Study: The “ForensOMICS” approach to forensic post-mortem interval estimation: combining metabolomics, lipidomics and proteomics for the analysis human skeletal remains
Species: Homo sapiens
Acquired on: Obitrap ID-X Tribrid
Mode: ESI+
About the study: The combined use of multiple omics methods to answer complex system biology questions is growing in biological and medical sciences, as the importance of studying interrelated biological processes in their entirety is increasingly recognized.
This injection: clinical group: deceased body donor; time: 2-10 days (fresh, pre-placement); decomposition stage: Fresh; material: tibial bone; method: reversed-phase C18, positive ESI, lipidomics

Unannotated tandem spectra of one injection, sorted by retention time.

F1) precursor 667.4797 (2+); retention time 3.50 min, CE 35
133.0857 / 100.0
134.0892 / 7.5
147.3405 / 7.3
147.3503 / 12.0
147.3607 / 17.7
147.3716 / 7.2
173.4543 / 12.0
173.4636 / 25.3
177.1120 / 55.5
199.1249 / 14.1
221.1382 / 34.7
265.1641 / 6.9
283.1758 / 13.4
313.3094 / 14.9
339.2892 / 8.8
353.2166 / 6.8
357.3353 / 8.9
418.6315 / 6.4
608.3868 / 6.5
615.4963 / 12.4
658.9638 / 8.2
659.4634 / 11.3
784.4906 / 6.5
785.1415 / 6.6
828.5064 / 7.3
964.7137 / 10.2
1097.7988 / 9.4
1140.8135 / 7.4

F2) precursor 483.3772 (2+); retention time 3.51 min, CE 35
102.0674 / 6.6
117.0908 / 5.3
124.0805 / 8.8
131.0704 / 5.4
133.0857 / 100.0
134.0891 / 7.7
155.0989 / 7.8
173.4596 / 47.6
177.1120 / 48.3
178.1150 / 5.7
199.1250 / 13.1
221.1382 / 25.7
283.1749 / 18.4
284.1785 / 14.0
309.1902 / 6.9
340.2094 / 34.6
341.3408 / 5.5
415.2534 / 7.3
459.2810 / 11.7
466.3830 / 26.1
467.3838 / 6.7
503.3075 / 14.4
504.3112 / 4.8
547.3328 / 21.4
591.3582 / 17.1
608.3840 / 6.5
635.3816 / 4.7
636.3894 / 5.0

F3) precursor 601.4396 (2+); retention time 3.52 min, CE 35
117.0909 / 12.9
133.0857 / 100.0
134.0891 / 20.0
147.3411 / 8.8
147.3513 / 15.1
147.3617 / 14.2
147.3705 / 7.3
147.3803 / 7.3
173.4567 / 39.7
173.4659 / 13.8
177.1119 / 43.2
178.1156 / 9.5
221.1384 / 20.9
221.6402 / 9.8
243.1509 / 8.9
243.6530 / 9.6
353.6253 / 7.5
453.8222 / 7.2
500.3817 / 7.2
565.5471 / 7.7
593.9287 / 8.3
613.0322 / 7.7
761.3434 / 8.2
829.5182 / 8.7
860.6385 / 7.9
921.6982 / 9.1
965.7190 / 8.6
1009.7434 / 12.0

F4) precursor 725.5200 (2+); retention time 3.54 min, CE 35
129.1649 / 8.4
133.0856 / 100.0
142.1093 / 8.4
153.5999 / 11.6
155.0809 / 10.2
173.4621 / 95.5
175.0959 / 11.3
177.1119 / 49.6
221.1383 / 27.1
254.8505 / 12.3
271.4005 / 11.3
283.1723 / 13.1
328.6073 / 14.1
341.3419 / 22.4
344.5482 / 10.9
400.4073 / 10.8
524.2388 / 12.7
717.5059 / 14.3
725.5187 / 22.8

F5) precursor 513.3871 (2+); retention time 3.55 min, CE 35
109.2728 / 6.7
133.0857 / 100.0
134.0892 / 17.0
157.0776 / 7.4
158.0911 / 7.7
166.2278 / 7.2
173.4561 / 83.3
173.4658 / 43.7
177.1119 / 35.6
221.1382 / 20.2
226.9325 / 7.8
283.1754 / 8.1
290.2557 / 8.3
295.9196 / 8.9
329.2054 / 11.4
333.1447 / 8.2
338.2786 / 7.8
355.3059 / 7.9
361.9290 / 8.1
479.3748 / 10.3
499.8835 / 8.2
636.3890 / 13.5
637.2014 / 9.3
888.1218 / 9.7
936.8439 / 9.9
938.0712 / 9.4
1011.9985 / 9.2
1025.7739 / 9.3

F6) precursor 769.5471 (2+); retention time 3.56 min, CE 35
131.0701 / 11.7
133.0856 / 100.0
149.0894 / 6.2
173.4597 / 99.5
177.1118 / 51.7
199.1247 / 7.3
221.1381 / 31.4
229.6512 / 8.3
243.1511 / 6.9
295.6902 / 7.1
300.8327 / 7.3
341.3405 / 14.0
353.2168 / 7.9
385.3679 / 9.0
386.3709 / 9.0
420.8531 / 6.6
473.2604 / 6.4
580.6433 / 6.8
623.8417 / 7.1
761.5366 / 14.0
763.1135 / 7.0
769.5406 / 22.6
775.7178 / 6.6
1004.6195 / 12.3
1213.8683 / 8.7
1244.8129 / 7.4
1257.9010 / 7.2
1389.9691 / 7.6

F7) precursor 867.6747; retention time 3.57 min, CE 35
95.0853 / 29.2
125.0957 / 26.0
130.9266 / 25.1
132.1592 / 26.5
133.1012 / 28.3
135.1158 / 29.6
153.1914 / 28.3
173.1173 / 34.0
227.1278 / 73.2
301.0572 / 35.3
491.3752 / 44.7
509.3814 / 47.0
559.3580 / 48.0
688.6575 / 42.7
765.4623 / 42.3
778.8727 / 39.8
787.6089 / 100.0

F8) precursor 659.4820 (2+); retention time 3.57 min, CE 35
121.4998 / 4.3
133.0858 / 12.7
133.9644 / 3.9
135.5465 / 3.6
136.8693 / 4.1
140.1896 / 5.1
155.8168 / 4.9
158.1266 / 4.7
173.4536 / 17.8
173.4631 / 59.4
183.7301 / 5.2
243.1528 / 5.4
273.9057 / 4.9
277.3625 / 5.0
289.1792 / 6.1
387.8824 / 6.0
460.9097 / 5.6
501.8416 / 6.2
508.8434 / 5.8
535.4391 / 5.5
612.1907 / 6.7
627.4625 / 14.3
662.4681 / 100.0
670.9134 / 5.8
909.6465 / 6.4

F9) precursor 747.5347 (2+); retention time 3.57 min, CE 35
131.0700 / 11.7
133.0856 / 100.0
147.3593 / 11.5
173.4556 / 13.6
173.4651 / 10.6
175.0964 / 9.2
177.1119 / 48.7
184.0730 / 17.6
199.1249 / 13.7
207.6383 / 9.2
221.1381 / 25.6
243.1510 / 8.4
265.1642 / 8.5
283.1752 / 10.8
309.1908 / 12.4
341.3416 / 19.5
353.2176 / 12.8
355.7932 / 7.0
385.3684 / 9.1
397.2439 / 10.8
730.5390 / 10.2
1004.6172 / 7.4
1136.6967 / 6.8
1169.8501 / 8.9
1212.8766 / 8.7
1213.8788 / 7.0
1256.9023 / 7.2
1300.9296 / 7.3

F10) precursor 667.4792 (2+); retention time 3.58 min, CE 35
123.9104 / 9.4
124.9702 / 8.6
132.2923 / 8.2
132.5303 / 9.1
133.0857 / 100.0
139.0431 / 8.5
146.8614 / 10.4
146.9548 / 9.6
152.5788 / 8.5
155.0156 / 10.3
173.4547 / 71.0
173.4644 / 88.9
177.1118 / 48.0
199.1249 / 20.6
221.1381 / 37.0
243.0208 / 11.9
269.1339 / 12.5
287.1960 / 12.2
289.3674 / 12.4
311.8257 / 11.9
313.3110 / 12.1
339.2873 / 16.7
339.5961 / 12.0
407.8940 / 13.6
674.1347 / 14.5
982.4153 / 12.7
1169.3854 / 15.2

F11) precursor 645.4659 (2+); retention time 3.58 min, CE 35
117.0907 / 11.0
133.0856 / 100.0
134.0888 / 10.5
147.3292 / 10.8
147.3404 / 9.0
147.3494 / 13.2
147.3598 / 28.9
147.3688 / 11.3
147.3783 / 10.3
148.1708 / 8.3
159.0692 / 9.0
161.5927 / 8.4
165.6283 / 8.7
173.4621 / 59.5
177.1117 / 59.1
200.0401 / 9.4
218.5145 / 8.5
221.1377 / 21.7
221.6402 / 14.5
238.2834 / 8.7
313.3100 / 10.0
335.1450 / 8.5
575.1913 / 9.0
637.4533 / 11.9
697.2549 / 10.7
806.4036 / 10.1
998.9719 / 10.3
1097.7996 / 11.6

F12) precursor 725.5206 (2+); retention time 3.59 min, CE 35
133.0856 / 100.0
135.1015 / 7.9
141.8718 / 6.9
161.1175 / 8.8
169.7831 / 6.9
173.4554 / 35.6
173.4650 / 27.2
177.1119 / 47.9
199.1251 / 11.3
211.0569 / 7.2
221.1380 / 16.5
243.1510 / 9.3
263.3739 / 6.6
308.1349 / 7.9
309.1910 / 8.9
341.3408 / 14.0
385.3676 / 8.1
397.2415 / 8.2
411.5928 / 8.1
414.5833 / 6.5
423.2884 / 7.2
579.0408 / 7.9
725.5193 / 13.4
1080.7876 / 9.9
1124.8323 / 9.0
1167.6886 / 8.4
1256.9106 / 9.8
1324.3975 / 7.7

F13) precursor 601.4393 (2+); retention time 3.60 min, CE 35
114.9151 / 5.1
117.0907 / 6.1
119.0417 / 4.8
119.1890 / 7.1
133.0856 / 82.2
134.0889 / 8.9
135.6308 / 6.0
140.6328 / 5.3
158.6498 / 8.0
165.7192 / 6.7
173.4579 / 100.0
177.1120 / 35.7
178.1154 / 11.0
178.7483 / 8.0
193.9858 / 6.7
221.1376 / 11.8
224.5436 / 6.9
241.3911 / 7.9
283.9702 / 7.2
321.2199 / 7.4
366.0959 / 8.5
514.0560 / 7.8
535.0902 / 8.9
567.4204 / 9.1
655.7645 / 9.4
700.5508 / 9.5
855.4725 / 8.3
1185.4603 / 8.6

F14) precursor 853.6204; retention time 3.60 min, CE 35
91.8884 / 51.1
116.9675 / 54.6
126.0039 / 67.5
158.8690 / 78.0
181.1861 / 71.7
221.1030 / 87.2
331.0304 / 100.0
350.8039 / 81.2
546.2509 / 91.3
812.0642 / 90.0

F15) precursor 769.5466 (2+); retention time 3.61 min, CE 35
131.0701 / 6.9
133.0856 / 100.0
173.4597 / 69.2
175.0966 / 7.3
177.1119 / 48.3
199.1252 / 16.2
221.1381 / 43.5
221.6407 / 7.3
229.6512 / 7.5
243.1507 / 6.6
283.1754 / 8.9
309.1909 / 12.7
341.3420 / 16.0
353.2182 / 11.7
385.3686 / 12.5
635.3890 / 7.3
761.0347 / 9.4
761.5356 / 10.7
769.5458 / 21.5
916.5668 / 6.6
960.5966 / 6.5
1124.8225 / 6.3
1168.8385 / 6.7
1213.8767 / 6.0
1257.9019 / 6.4
1300.9393 / 6.4
1301.9183 / 7.7
1344.9585 / 7.0

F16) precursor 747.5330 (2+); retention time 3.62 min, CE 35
133.0857 / 100.0
134.0891 / 16.9
156.8712 / 6.3
173.4589 / 94.0
177.1119 / 45.2
178.1154 / 19.1
184.0732 / 68.0
187.0981 / 6.8
219.1743 / 7.1
221.1381 / 8.1
222.1422 / 8.8
241.6839 / 8.6
283.1745 / 8.5
288.8169 / 7.3
311.0006 / 7.5
316.3830 / 7.1
353.2142 / 8.5
385.3670 / 10.0
446.1312 / 7.8
450.6848 / 10.2
502.5998 / 8.4
702.1499 / 8.8
730.5392 / 9.5
731.5418 / 12.3
749.5314 / 39.8
874.5464 / 10.3
945.5773 / 9.7
1170.8507 / 9.9

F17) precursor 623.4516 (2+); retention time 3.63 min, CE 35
115.0712 / 6.4
115.8837 / 6.7
125.5551 / 8.8
133.0857 / 67.6
134.0894 / 10.0
138.2082 / 8.3
138.9778 / 7.2
148.2321 / 8.2
150.3380 / 9.4
172.0327 / 8.4
173.4613 / 100.0
177.1120 / 31.0
204.4978 / 10.2
221.1383 / 17.2
237.8081 / 10.4
247.2527 / 10.0
255.5009 / 10.1
256.9055 / 9.7
346.5755 / 9.7
656.5836 / 11.6
924.8773 / 11.6
944.5652 / 10.2
965.7141 / 16.4
1085.2946 / 11.7
1232.7810 / 11.9

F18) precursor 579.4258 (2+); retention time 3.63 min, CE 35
117.0906 / 8.7
133.0856 / 100.0
147.3392 / 13.1
147.3480 / 18.8
147.3591 / 36.1
147.3683 / 14.8
147.3796 / 10.4
172.8621 / 10.9
173.4549 / 21.2
173.4639 / 40.1
177.1119 / 43.3
177.5063 / 8.8
181.4872 / 9.1
199.6263 / 13.1
221.1377 / 24.2
243.6521 / 12.2
265.1645 / 14.1
310.5468 / 10.0
313.3111 / 12.9
321.8189 / 11.7
429.8321 / 10.3
439.6426 / 10.0
442.2758 / 9.6
494.8918 / 10.3
497.8034 / 11.5
683.0930 / 12.0
708.2243 / 14.1
1076.1067 / 12.5

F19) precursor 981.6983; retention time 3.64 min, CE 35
104.8672 / 3.8
107.9154 / 3.6
118.1211 / 4.5
123.9781 / 5.0
135.1013 / 4.9
241.9236 / 6.3
385.4450 / 7.1
387.2105 / 7.0
549.9705 / 6.6
594.3896 / 8.1
618.0967 / 7.6
861.6014 / 8.7
981.6967 / 100.0

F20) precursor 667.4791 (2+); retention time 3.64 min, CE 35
133.0857 / 100.0
134.0890 / 10.6
155.0988 / 8.9
173.4545 / 44.7
173.4640 / 69.9
177.1120 / 59.4
199.1252 / 20.1
221.1381 / 22.6
230.8290 / 8.4
265.1650 / 14.7
293.7556 / 8.2
309.1923 / 10.6
313.3107 / 14.5
357.3367 / 16.4
568.8774 / 8.5
587.4661 / 14.5
605.4799 / 8.9
632.4977 / 13.7
658.9654 / 11.8
659.4675 / 13.2
667.4769 / 10.8
916.5574 / 11.3
917.5748 / 10.1
920.6887 / 8.2
1053.7817 / 10.0
1097.7832 / 9.2
1238.7014 / 8.1
1327.9594 / 8.4

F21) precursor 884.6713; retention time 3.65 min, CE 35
95.0853 / 1.1
125.0959 / 1.2
133.1008 / 1.1
153.0836 / 1.1
224.8354 / 1.3
227.1276 / 2.7
227.2005 / 100.0
271.2272 / 1.4
277.2156 / 1.3
312.1013 / 1.2
359.2789 / 1.7
363.8689 / 1.3
399.2372 / 1.6
493.3883 / 1.6
509.3844 / 2.6
521.3455 / 2.2
633.5076 / 1.4
663.4878 / 1.8
687.5231 / 1.1
703.5089 / 2.2
884.6678 / 13.7

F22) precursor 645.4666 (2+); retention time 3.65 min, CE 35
117.0907 / 8.1
117.6415 / 6.0
128.0493 / 6.4
131.2785 / 5.7
133.0856 / 61.2
134.0889 / 7.3
141.1800 / 7.8
142.5757 / 5.8
153.2020 / 7.4
160.3743 / 6.5
173.4569 / 100.0
173.4665 / 26.5
177.1118 / 36.3
178.1150 / 6.3
184.1119 / 6.9
216.5768 / 7.0
221.1381 / 21.7
297.4430 / 7.6
313.3080 / 9.7
335.2196 / 9.5
336.2221 / 10.4
391.2471 / 9.3
441.3834 / 8.1
494.7988 / 8.3
527.8862 / 8.1
697.1357 / 8.9

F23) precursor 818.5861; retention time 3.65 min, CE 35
89.0596 / 5.5
124.9999 / 6.3
133.0859 / 4.9
134.0893 / 1.5
177.1123 / 2.5
184.0733 / 100.0
678.4688 / 2.1
718.5006 / 2.8
800.5776 / 5.6
801.6179 / 3.4
818.5857 / 27.8

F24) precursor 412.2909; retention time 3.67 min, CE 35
64.0645 / 10.2
87.0439 / 11.4
196.0184 / 10.5
212.2371 / 100.0
303.3451 / 10.9

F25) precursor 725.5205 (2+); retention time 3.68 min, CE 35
133.0857 / 65.8
173.4528 / 13.3
173.4621 / 100.0
177.1118 / 32.2
182.8777 / 7.4
184.0017 / 8.1
187.3979 / 8.2
191.7273 / 8.1
199.1254 / 13.8
221.1385 / 24.1
233.0343 / 7.8
246.8334 / 8.4
247.0377 / 8.5
279.5932 / 9.8
341.3428 / 12.7
360.9179 / 8.4
365.6063 / 9.0
380.2455 / 9.7
437.6833 / 8.8
569.8806 / 8.2
591.0078 / 9.2
656.8984 / 9.2
711.0836 / 8.7
712.8458 / 10.5
866.1320 / 9.6
909.8243 / 10.7
979.2631 / 8.3
991.1650 / 11.8

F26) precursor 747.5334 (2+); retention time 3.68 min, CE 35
133.0857 / 100.0
135.8174 / 6.5
173.4539 / 28.1
173.4635 / 66.7
175.0336 / 7.4
177.1119 / 45.3
178.1147 / 6.8
184.0732 / 10.2
185.9349 / 7.6
199.1243 / 10.0
221.1381 / 21.4
243.1520 / 7.6
267.1512 / 6.4
276.5052 / 7.1
341.3419 / 16.4
353.2170 / 11.0
385.3684 / 7.3
389.8369 / 8.4
397.2423 / 7.9
525.8888 / 8.2
747.5402 / 23.9
1080.7803 / 7.0
1097.2380 / 7.2
1168.8450 / 8.2
1212.8635 / 10.1
1256.8909 / 10.2
1417.6687 / 8.1
1479.1385 / 7.3

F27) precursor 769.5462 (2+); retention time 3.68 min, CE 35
131.0700 / 9.3
133.0857 / 100.0
173.4536 / 16.2
173.4632 / 47.5
177.1120 / 47.4
199.1247 / 8.7
221.1378 / 22.9
243.1509 / 7.2
251.6651 / 5.3
265.1645 / 5.5
297.3152 / 9.2
309.1904 / 10.9
327.2013 / 7.6
341.3415 / 16.1
353.2177 / 7.0
385.3685 / 12.2
386.3718 / 6.5
761.5338 / 11.4
769.5449 / 18.1
872.5493 / 6.5
916.5674 / 10.0
944.5820 / 6.0
1048.6506 / 6.2
1092.6720 / 6.6
1125.8220 / 7.6
1213.8737 / 8.9
1256.8933 / 10.3
1301.9329 / 5.6

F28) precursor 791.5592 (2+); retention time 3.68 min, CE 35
133.0857 / 100.0
143.3362 / 7.7
173.4615 / 84.6
175.0965 / 11.2
177.1119 / 49.3
178.1155 / 8.2
184.0731 / 50.5
199.1246 / 9.1
206.6597 / 7.9
215.2291 / 6.8
221.1383 / 35.7
240.9773 / 7.5
249.7331 / 7.2
274.1277 / 6.8
283.1745 / 12.6
316.2267 / 7.2
341.3412 / 11.0
353.2162 / 12.3
385.3689 / 12.5
516.1686 / 7.9
530.0995 / 8.1
533.4783 / 7.5
774.5635 / 13.4
783.5463 / 18.1
1106.1688 / 8.4
1213.8716 / 10.2
1247.6158 / 8.0
1301.9344 / 10.9

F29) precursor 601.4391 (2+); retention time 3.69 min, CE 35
117.0656 / 9.0
117.0908 / 21.5
123.0197 / 9.9
131.0704 / 9.0
133.0857 / 100.0
136.1508 / 8.3
137.2493 / 8.0
156.2726 / 9.6
173.4545 / 44.7
173.4641 / 75.1
177.1120 / 55.8
221.6400 / 13.6
313.3101 / 12.3
357.3374 / 15.9
423.5410 / 12.3
449.8219 / 11.9
457.4347 / 12.4
593.4294 / 16.2
593.9292 / 11.6
647.4425 / 12.6
697.4358 / 19.2
789.3491 / 13.3

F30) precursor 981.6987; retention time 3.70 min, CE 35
126.0839 / 5.5
192.9566 / 6.5
208.2247 / 6.0
250.7747 / 7.2
285.2260 / 6.9
449.6598 / 8.2
469.9880 / 8.1
669.4698 / 8.9
738.0622 / 10.4
861.6039 / 12.3
981.6975 / 100.0

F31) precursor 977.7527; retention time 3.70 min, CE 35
167.1577 / 72.5
210.2150 / 69.5
298.8796 / 81.0
592.9374 / 89.7
630.4777 / 100.0

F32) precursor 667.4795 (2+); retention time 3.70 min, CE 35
133.0857 / 100.0
134.0895 / 9.8
173.4563 / 67.7
173.4658 / 23.1
175.0963 / 9.5
177.1119 / 51.6
221.1384 / 38.4
265.1639 / 15.6
283.1758 / 13.1
309.1910 / 10.6
313.3105 / 11.1
353.2176 / 17.8
357.3362 / 13.6
397.2437 / 8.2
486.9346 / 8.2
572.7816 / 8.4
604.4628 / 9.1
614.4855 / 9.2
615.4997 / 14.2
667.4731 / 9.1
715.9601 / 9.6
830.0721 / 9.0
1008.7363 / 7.9
1048.6444 / 9.2
1053.7626 / 11.3
1140.8223 / 9.2
1157.2908 / 8.5
1165.4834 / 8.4

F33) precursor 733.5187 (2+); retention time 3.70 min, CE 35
131.0703 / 7.9
133.0857 / 100.0
134.0890 / 9.9
173.4540 / 17.2
173.4635 / 36.7
177.1120 / 44.1
178.1151 / 6.4
184.0735 / 12.8
199.1250 / 11.1
221.1377 / 23.7
221.6405 / 8.6
234.8399 / 5.8
243.1504 / 6.5
283.1747 / 9.3
313.3103 / 13.0
353.2170 / 10.2
357.3351 / 7.6
371.2297 / 7.3
725.5039 / 7.8
726.0079 / 13.8
944.5645 / 6.7
1049.6547 / 6.3
1093.6721 / 5.9
1142.8236 / 7.0
1185.8483 / 11.9
1229.8845 / 8.2
1273.9099 / 9.0
1415.8784 / 6.8

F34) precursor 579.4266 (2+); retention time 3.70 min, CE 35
117.0908 / 11.3
133.0857 / 100.0
134.0891 / 9.2
146.2973 / 6.1
173.4557 / 36.9
173.4651 / 28.5
175.0966 / 7.4
177.1119 / 49.8
199.1253 / 8.0
221.1383 / 29.5
265.1639 / 9.7
283.1750 / 8.6
309.1902 / 6.8
313.3098 / 11.5
333.2643 / 6.7
353.2172 / 9.1
357.3371 / 11.6
551.4542 / 6.5
571.4139 / 10.7
635.3857 / 12.6
679.4050 / 9.4
680.4175 / 7.7
696.4373 / 13.1
740.4594 / 11.1
767.4600 / 10.2
784.4910 / 8.1
920.6824 / 9.7
921.6891 / 7.5

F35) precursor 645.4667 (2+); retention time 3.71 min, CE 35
117.0908 / 14.1
131.0700 / 7.0
133.0856 / 100.0
134.0890 / 16.5
147.3406 / 8.0
147.3495 / 10.1
147.3597 / 19.8
147.3704 / 10.9
173.4626 / 39.0
177.1118 / 62.6
178.1148 / 6.3
199.1251 / 7.4
221.1380 / 17.8
313.3111 / 8.9
314.3128 / 7.4
335.2186 / 8.6
336.2210 / 7.1
413.1476 / 7.2
509.3798 / 6.8
543.5356 / 8.3
587.7674 / 6.9
637.4587 / 6.5
704.7761 / 6.8
768.4644 / 8.4
812.4948 / 10.2
917.5729 / 7.6
965.7219 / 12.2
1053.7635 / 9.1

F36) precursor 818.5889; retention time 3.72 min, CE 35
89.0595 / 4.1
98.9842 / 1.1
104.1067 / 1.3
124.9997 / 7.4
133.0858 / 5.1
177.1120 / 1.7
184.0733 / 100.0
483.4139 / 1.1
500.1066 / 1.3
538.1775 / 1.1
559.4690 / 1.4
678.4681 / 1.2
718.5040 / 3.5
782.5682 / 1.7
800.5820 / 3.5
818.5901 / 29.2

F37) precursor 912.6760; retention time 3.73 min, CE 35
97.9175 / 48.4
135.1156 / 63.6
147.9120 / 70.8
178.0791 / 77.9
383.9480 / 92.0
516.6675 / 77.3
531.8143 / 83.3
600.7383 / 89.2
853.2239 / 99.8
867.1877 / 98.4
869.5447 / 100.0

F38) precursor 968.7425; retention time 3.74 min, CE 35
103.8744 / 37.6
104.1301 / 37.1
112.1246 / 32.5
114.9631 / 40.4
123.1175 / 49.7
133.0857 / 100.0
134.0895 / 46.6
160.9836 / 51.6
170.0415 / 45.0
177.1122 / 73.8
437.0181 / 64.9
603.4606 / 70.1
657.2445 / 72.1
679.5233 / 60.6
968.7347 / 83.1

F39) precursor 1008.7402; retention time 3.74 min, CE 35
115.0613 / 46.2
133.0857 / 64.8
164.8148 / 65.1
199.0582 / 74.2
771.6139 / 100.0
816.8937 / 83.1
830.5874 / 81.4
892.7075 / 84.6

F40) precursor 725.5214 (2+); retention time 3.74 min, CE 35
133.0857 / 100.0
155.0993 / 7.0
173.4588 / 74.2
177.1120 / 57.6
199.1251 / 17.6
221.1383 / 31.6
229.6517 / 11.2
265.1643 / 13.8
283.1745 / 7.7
303.2526 / 6.8
309.1911 / 7.6
341.3414 / 14.4
347.4106 / 6.7
353.2170 / 11.1
385.3659 / 10.6
397.2425 / 9.1
552.9550 / 6.4
717.0049 / 12.6
725.5213 / 21.6
872.5417 / 9.2
960.5960 / 7.6
1004.6264 / 6.8
1080.7961 / 11.1
1124.8317 / 7.4
1125.8253 / 8.4
1168.8463 / 12.6
1212.8708 / 9.1
1257.8999 / 7.3

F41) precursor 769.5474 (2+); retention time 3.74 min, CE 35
131.0700 / 10.3
133.0857 / 100.0
147.3489 / 11.2
147.3599 / 17.4
147.3694 / 7.6
173.4557 / 26.0
173.4649 / 15.6
175.0963 / 10.1
177.1119 / 66.5
199.1251 / 14.8
207.6386 / 7.4
221.1380 / 30.7
229.6518 / 12.1
283.1744 / 10.8
309.1899 / 11.2
341.3411 / 19.1
355.7925 / 8.5
385.3688 / 9.0
761.5330 / 12.8
769.5435 / 10.3
872.5374 / 8.8
916.5624 / 13.5
1031.6097 / 7.7
1092.6688 / 11.0
1136.6979 / 11.8
1212.8721 / 7.6
1303.6307 / 7.5
1498.1025 / 7.3

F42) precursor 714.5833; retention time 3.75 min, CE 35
81.0702 / 43.0
87.0445 / 35.0
89.0602 / 100.0
95.0858 / 47.7
97.1017 / 48.4
125.0967 / 37.0
133.0865 / 95.3
143.8785 / 30.2
227.1288 / 46.4
274.2081 / 29.5
339.2919 / 79.2
397.2618 / 38.1
451.3108 / 37.2
493.3899 / 53.6
509.3861 / 52.7
518.2856 / 29.5
533.4186 / 41.4
561.4559 / 39.6
633.5150 / 38.9
646.4755 / 81.6
696.3087 / 29.8

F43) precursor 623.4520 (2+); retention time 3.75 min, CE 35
113.6219 / 6.3
116.1011 / 7.3
117.0909 / 10.9
127.3851 / 6.7
133.0857 / 96.2
134.0890 / 13.1
140.6689 / 8.2
141.0642 / 7.3
142.4291 / 8.4
152.0046 / 10.2
155.4476 / 8.5
173.4577 / 100.0
175.0961 / 9.9
177.1120 / 41.1
179.4931 / 10.5
195.9926 / 8.5
221.1378 / 19.9
225.4244 / 8.8
241.6618 / 9.4
261.2214 / 11.9
294.8756 / 9.0
462.7974 / 10.0
561.4455 / 12.4
588.4739 / 13.3
596.9686 / 10.8
801.2422 / 12.3
1009.7340 / 10.1

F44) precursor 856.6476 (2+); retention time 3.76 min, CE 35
147.3405 / 15.5
147.3513 / 15.3
147.3598 / 46.4
173.4618 / 76.9
184.0731 / 29.1
189.1119 / 21.2
227.1274 / 86.3
253.1431 / 31.9
277.2159 / 25.3
399.2375 / 70.7
425.2543 / 18.5
439.2682 / 31.6
465.2857 / 16.2
483.3676 / 22.8
491.3732 / 28.1
493.3881 / 83.8
509.3831 / 100.0
521.3463 / 51.2
525.3755 / 17.4
533.4207 / 15.6
539.3588 / 19.1
547.3619 / 15.1
565.3744 / 21.2
615.4973 / 31.4
663.4824 / 98.7
703.5142 / 32.5
803.6004 / 60.0
990.7618 / 17.4

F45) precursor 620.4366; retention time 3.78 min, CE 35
89.0596 / 3.0
133.0860 / 3.6
155.8423 / 1.5
167.7919 / 1.2
177.1119 / 1.5
233.1895 / 2.0
277.2164 / 3.2
336.7385 / 1.5
387.1365 / 1.7
413.8451 / 1.6
438.4730 / 1.6
603.4119 / 3.8
620.4435 / 100.0

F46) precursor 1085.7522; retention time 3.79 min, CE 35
124.1033 / 0.7
164.9070 / 0.6
185.7943 / 0.7
241.9698 / 0.8
329.8527 / 0.7
1085.7527 / 100.0

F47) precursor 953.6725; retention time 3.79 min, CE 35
95.0854 / 0.8
105.9663 / 1.7
109.1011 / 0.8
133.0855 / 0.9
164.0906 / 0.7
177.1118 / 1.2
230.9875 / 0.7
263.0968 / 0.7
343.7212 / 0.6
350.7099 / 0.7
645.4725 / 0.7
746.2862 / 0.8
758.4546 / 0.7
882.6891 / 0.7
941.1599 / 0.7
953.6735 / 100.0

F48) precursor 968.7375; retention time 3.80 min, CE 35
97.1009 / 28.7
104.0789 / 34.7
105.0698 / 57.2
106.0820 / 30.8
109.1012 / 93.3
121.1010 / 49.4
123.0062 / 37.9
123.8479 / 42.9
132.0468 / 35.1
133.0856 / 100.0
133.1015 / 37.6
135.1164 / 50.6
144.0063 / 46.8
152.9265 / 43.6
163.1115 / 61.3
172.1466 / 39.3
176.7865 / 48.8
290.2530 / 47.7
353.9785 / 49.1
355.1752 / 57.9
370.8246 / 49.7
463.5201 / 58.8
468.4423 / 60.7
717.5579 / 72.2

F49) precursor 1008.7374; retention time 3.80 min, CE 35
107.0854 / 46.1
109.1011 / 100.0
134.1095 / 41.1
135.1169 / 65.2
163.1109 / 48.3
175.8390 / 52.9
203.7868 / 57.3
247.1753 / 64.5
252.7678 / 60.0
261.2190 / 57.6
606.9727 / 72.3
893.6442 / 65.5
932.8613 / 68.0

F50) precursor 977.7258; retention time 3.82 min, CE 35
353.2303 / 3.5
647.4858 / 12.2
721.4858 / 9.1
977.7245 / 100.0

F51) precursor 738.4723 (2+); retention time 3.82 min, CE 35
153.1994 / 0.8
167.6008 / 0.7
168.8273 / 0.7
173.4545 / 4.0
173.4640 / 7.0
180.5141 / 0.8
224.8120 / 0.8
227.1270 / 1.7
227.1994 / 1.1
277.2158 / 1.1
306.1317 / 1.1
326.3603 / 1.0
339.2876 / 1.4
349.4050 / 0.9
427.3047 / 1.0
439.2666 / 1.3
504.7172 / 0.9
521.3433 / 2.4
533.4168 / 3.2
670.4684 / 3.9
703.5086 / 3.2
738.4692 / 100.0
1038.2612 / 0.8
1381.3871 / 1.0
1437.9470 / 7.5
1438.9480 / 3.2
1453.9407 / 12.2
1454.9460 / 4.1
